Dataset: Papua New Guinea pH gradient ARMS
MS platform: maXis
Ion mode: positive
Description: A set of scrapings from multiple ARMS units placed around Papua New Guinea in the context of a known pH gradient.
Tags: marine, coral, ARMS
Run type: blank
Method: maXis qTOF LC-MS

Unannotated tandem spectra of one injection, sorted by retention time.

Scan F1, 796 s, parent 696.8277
m/z          height
-------------------------
158.9784     22.5
174.9550     8.4
220.9576     14.4
226.9787     28.3
238.9619     10.8
262.9509     9.9
288.1372     8.8
288.8708     8.4
288.9529     100.0
289.9531     18.4
350.9272     19.5
358.9358     9.6
398.9523     11.1
418.9016     9.4
422.9155     28.1
424.9422     30.1
425.9457     8.9
429.2093     11.6
476.9072     10.4
486.9270     10.6
490.8953     9.1
616.8826     9.4

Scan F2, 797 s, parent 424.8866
m/z          height
-------------------------
140.9177     11.0
170.9335     15.6
188.9172     22.8
194.9342     10.6
214.9145     21.2
215.9169     13.3
216.9435     11.0
220.9341     100.0
230.9155     10.3
233.9344     14.3
236.9209     14.5
238.9409     11.7
250.9406     19.8
282.9157     10.3
286.8965     9.7
288.9181     29.4
311.0031     9.9
319.1848     10.1
323.2404     10.3
342.0445     11.5
348.8878     10.3
350.8943     12.2

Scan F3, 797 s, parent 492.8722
m/z          height
-------------------------
178.9325     19.4
203.0615     15.1
214.9202     14.5
220.9343     100.0
221.9356     25.2
222.9261     16.2
224.9247     16.2
226.8957     13.0
226.9437     11.3
238.9194     11.6
276.8958     11.6
283.9410     15.1
286.9036     13.0
288.9238     51.3
308.8764     11.0
311.1295     11.9
354.9022     13.9
380.9096     15.6
384.8740     11.9
388.8472     16.5
422.0004     12.5
423.8422     15.4

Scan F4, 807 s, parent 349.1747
m/z          height
-------------------------
107.9684     85.3
129.9878     75.0
156.8854     79.4
162.9709     60.3
176.9371     67.6
188.9152     82.3
190.9517     82.3
192.9397     61.7
194.9047     61.7
200.9355     70.6
206.9294     66.2
236.9345     72.0
239.1053     85.3
244.9104     67.6
254.9498     52.9
258.8639     52.9
262.1435     80.9
269.8981     82.3
280.8791     66.2
291.1919     61.7
311.1769     66.2
344.8533     100.0
